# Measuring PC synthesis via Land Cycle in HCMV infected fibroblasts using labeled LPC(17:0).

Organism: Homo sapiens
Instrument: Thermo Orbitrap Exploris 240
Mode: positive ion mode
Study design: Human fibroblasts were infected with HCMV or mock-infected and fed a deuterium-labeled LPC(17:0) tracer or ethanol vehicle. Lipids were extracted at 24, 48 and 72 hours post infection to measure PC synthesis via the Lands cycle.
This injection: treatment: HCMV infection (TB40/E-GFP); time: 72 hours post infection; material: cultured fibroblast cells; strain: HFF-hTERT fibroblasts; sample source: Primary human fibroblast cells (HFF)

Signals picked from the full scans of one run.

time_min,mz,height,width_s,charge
8.79,835.667,1.4e5,12,-
8.79,1002.781,1.4e5,5,1
8.79,831.667,1.3e5,13,-
8.79,1024.764,1.2e5,4,1
8.79,892.760,9.1e4,8,-
8.80,864.701,2.2e5,11,-
8.80,688.588,1.7e5,6,-
8.80,626.572,1.6e5,5,1
8.80,899.653,1.6e5,10,1
8.80,710.666,1.3e5,5,1
8.80,631.527,1.2e5,5,1
8.80,786.633,1.1e5,12,-
8.80,508.545,1.1e5,4,-
8.80,790.656,8.3e4,12,-
8.81,897.641,1.5e5,21,-
8.81,689.589,1.3e5,5,-
8.81,967.639,9.8e4,11,1
8.81,915.834,9.1e4,3,1
8.81,772.683,8.4e4,3,-
8.81,522.524,7.6e4,4,-
8.82,836.697,4.8e5,4,-
8.82,427.327,1.1e5,9,-
8.82,931.685,7.8e4,9,1
8.83,802.633,8.7e5,6,1
8.83,814.714,5.0e5,4,-
8.83,863.697,4.7e5,10,-
8.83,826.668,3.8e5,20,1
8.83,856.679,3.7e5,13,1
8.83,824.614,2.8e5,6,1
8.83,642.616,1.6e5,3,-
8.83,660.632,1.4e5,4,1
8.83,919.698,1.3e5,16,-
8.83,366.373,8.1e4,17,-
8.83,751.563,7.4e4,5,-
8.83,278.245,7.0e4,13,-
8.83,693.543,6.8e4,4,-
8.84,834.637,1.5e5,6,1
8.84,840.696,1.1e5,21,-
8.84,777.656,9.9e4,13,-
8.84,865.704,8.5e4,8,-
